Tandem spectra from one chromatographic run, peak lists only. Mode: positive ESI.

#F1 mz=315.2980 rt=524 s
81.0711:11 91.0537:7 93.0704:36 95.0856:100 97.0680:9 97.1014:13 107.0818:16 108.0919:7 109.1002:49 110.1050:10 121.1001:67 122.1017:6 123.1131:19 135.1157:27 145.0969:7 149.1307:9 163.0279:7 191.1697:6 207.0473:7 215.1763:6 261.2599:9 295.1931:6

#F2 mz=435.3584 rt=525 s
105.0682:6 121.0625:8 133.1009:6 137.0582:12 147.1172:5 150.0648:17 161.1314:29 175.0743:13 177.0904:100 178.0943:14 203.1087:5 253.1921:7 255.2130:26 271.2049:10 273.2217:28 274.2253:6 289.2164:28 290.2187:12 313.2752:7 317.1754:6 357.2781:5 416.3282:7

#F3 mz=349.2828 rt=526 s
95.0851:8 107.0848:5 109.0628:14 111.0793:6 119.0837:8 121.1024:5 122.0714:4 123.0799:100 124.0828:7 135.0808:12 136.0867:5 137.0565:4 145.1015:5 151.1098:26 173.1335:6 179.1421:49 180.1436:5 275.2046:7 293.2113:75 294.2165:17 307.2197:5 331.2668:7

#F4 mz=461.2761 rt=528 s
95.0870:4 107.0864:6 109.0969:5 137.0962:5 148.9986:5 149.0602:4 149.0989:11 164.0825:7 165.0911:100 166.0929:15 177.0888:6 191.1091:4 203.1082:7 205.1231:10 250.0712:6 298.2794:5 313.2774:8 444.3624:11

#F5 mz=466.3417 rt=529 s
155.0077:5 165.0912:6 294.3148:100 295.3193:25 312.3239:20 313.3312:4 392.2868:8

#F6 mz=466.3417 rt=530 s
155.0097:5 294.3152:100 295.3188:20 312.3256:23 448.3163:4

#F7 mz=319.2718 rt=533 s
91.0541:10 95.0481:40 95.0859:4 105.0703:8 107.0836:10 113.0587:100 114.0617:7 117.0690:4 119.0840:4 131.0828:4 133.1011:8 139.0751:4 145.1004:6 165.0917:30 187.1518:6

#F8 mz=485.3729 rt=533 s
321.2750:100 322.2802:22 483.3427:7

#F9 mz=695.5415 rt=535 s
359.2555:100 360.2586:15 693.4727:13

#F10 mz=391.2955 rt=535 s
109.0651:4 137.0585:100 138.0611:9 163.0763:12 165.0899:41 166.0944:7 177.0906:77 178.0924:7 191.1059:34

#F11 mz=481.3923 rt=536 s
144.0803:100 145.0820:5 156.0780:8 165.0922:23 174.0936:11 186.0909:5 203.1171:17 204.1214:4 321.2793:5 350.3053:4 479.3093:4

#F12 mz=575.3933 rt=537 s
149.1340:8 189.1395:8 311.8596:8 321.2127:11 353.2357:11 435.2590:9 517.3692:100 518.3309:9 518.3702:24 572.0298:9

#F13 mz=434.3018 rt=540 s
95.0843:8 107.0849:8 108.0436:6 123.1168:6 136.0383:100 137.0425:7 137.1305:4 141.1265:17 152.0711:4 154.0490:39 235.2393:6 253.2512:5 276.1628:6

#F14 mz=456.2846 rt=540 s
110.9593:7 149.0957:25 161.1346:7 165.0928:18 199.1458:12 229.1990:8 355.2087:7 359.2082:7 438.2614:100 439.2663:32

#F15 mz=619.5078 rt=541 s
321.2397:100 322.2433:20 540.0056:7

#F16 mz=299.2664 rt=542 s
79.0525:26 81.0673:25 91.0517:19 95.0846:100 96.0867:13 97.1005:13 105.0687:34 107.0837:52 109.1000:83 110.1034:13 119.0837:28 121.1005:27 123.1161:74 133.1010:33 137.1312:12 141.1259:51 147.1164:31 161.1294:12 183.1738:14 235.2407:13 245.2260:14 253.2516:16

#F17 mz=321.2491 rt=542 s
77.0376:31 95.0832:36 107.0831:39 109.0991:42 110.1045:56 113.0580:100 135.1194:35 137.1001:48 143.0302:42 145.1005:89 149.1397:43 157.1067:45 165.0399:31 189.1657:41 197.0871:33 215.0959:36 217.0756:34 217.1082:95 219.1285:61 235.1193:43 246.1469:53 246.2228:31

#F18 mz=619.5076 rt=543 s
321.2396:100 322.2429:20

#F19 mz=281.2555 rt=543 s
79.0532:23 81.0679:55 91.0532:64 93.0677:23 95.0850:100 96.0864:18 97.0632:8 105.0693:66 107.0843:80 109.0999:66 110.1027:10 119.0831:40 121.1000:29 122.1033:8 123.1160:54 133.1006:47 135.1152:15 141.1259:8 147.1156:27 161.1299:19 175.1481:11 183.1717:10

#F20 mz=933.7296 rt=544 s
337.2047:5 355.2154:25 356.2186:4 373.2263:15 635.4554:100 636.4590:38 637.4618:8

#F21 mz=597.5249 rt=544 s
109.1003:4 111.1158:5 123.1160:7 141.1267:29 179.1422:4 235.2426:5 245.2263:17 253.2526:27 254.2555:5 263.2373:19 281.2480:22 299.2580:100 300.2610:20

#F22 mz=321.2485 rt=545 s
81.0699:22 91.0543:40 93.0697:36 95.0844:100 105.0673:37 107.0852:53 109.1004:79 113.0599:17 119.0832:41 121.0996:53 123.1158:27 133.0997:35 135.1157:51 137.0939:20 137.1274:13 147.1188:20 161.1336:15 175.1480:22 205.1978:14 219.2095:16 287.2733:13 305.2802:15

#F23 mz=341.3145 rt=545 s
79.0534:12 81.0686:15 91.0537:39 93.0686:48 95.0844:81 97.0638:8 105.0691:35 107.0843:51 109.0998:49 110.1043:10 119.0841:47 121.0999:100 123.1159:22 133.1002:42 135.1163:51 147.1159:29 149.1327:22 161.1328:30 163.1464:9 175.1486:13 191.1783:9 337.2064:9

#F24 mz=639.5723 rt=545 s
95.0837:10 107.0844:7 109.1000:13 121.0995:11 123.1161:10 135.1166:11 141.1262:33 147.1160:7 149.1325:8 161.1323:8 163.1471:8 175.1469:7 245.2263:19 253.2522:29 263.2380:23 281.2476:22 287.2730:11 299.2587:100 300.2604:17 305.2830:6 323.2952:15 343.2224:6

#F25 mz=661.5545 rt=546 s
321.2397:100 322.2433:19 363.2861:16

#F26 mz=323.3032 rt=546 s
81.0684:34 91.0537:58 93.0683:51 95.0848:100 97.1009:14 105.0688:81 107.0829:57 109.1006:95 113.0587:19 119.0848:43 121.1002:82 123.1149:17 133.0998:38 135.1163:60 147.1185:17 149.1332:26 151.1487:11 161.1292:22 163.1480:15 175.1476:19 191.1796:14 305.2843:18

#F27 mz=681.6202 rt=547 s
95.0844:30 105.0693:12 107.0845:16 109.0999:34 121.0996:53 123.1150:24 133.0993:26 135.1157:58 137.1314:16 147.1159:25 149.1324:30 151.1466:12 161.1316:29 163.1473:12 175.1468:26 189.1625:17 191.1786:19 205.1944:24 287.2734:54 305.2829:40 323.2936:100 324.2964:21

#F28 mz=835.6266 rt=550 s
321.2747:5 373.2345:48 374.2387:15 484.3520:25 485.3582:100 486.3624:27 487.3622:5

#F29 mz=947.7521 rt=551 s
483.3482:5 484.3514:100 485.3573:68 486.3621:16

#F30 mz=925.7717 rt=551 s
137.0951:6 165.0916:100 166.0922:20 203.1466:6 204.0857:7 205.1221:8 207.1764:6 355.2204:7 427.3637:12 445.3639:15 446.3664:8 465.3013:6 467.2791:7 484.3553:31 485.3658:13 519.3073:6 629.1677:6 800.5594:6 921.9952:7 923.0333:7 923.6630:5

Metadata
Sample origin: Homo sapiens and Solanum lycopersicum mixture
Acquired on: maXis
Study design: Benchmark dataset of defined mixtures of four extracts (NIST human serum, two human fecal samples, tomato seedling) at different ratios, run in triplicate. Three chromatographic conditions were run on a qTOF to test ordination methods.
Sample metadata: extract: 70/30 methanol/water, SPE Oasis HLB; material: mixture of human serum (NIST SRM 1950), human fecal extracts and tomato seedling extract; serum percent: 20
Study: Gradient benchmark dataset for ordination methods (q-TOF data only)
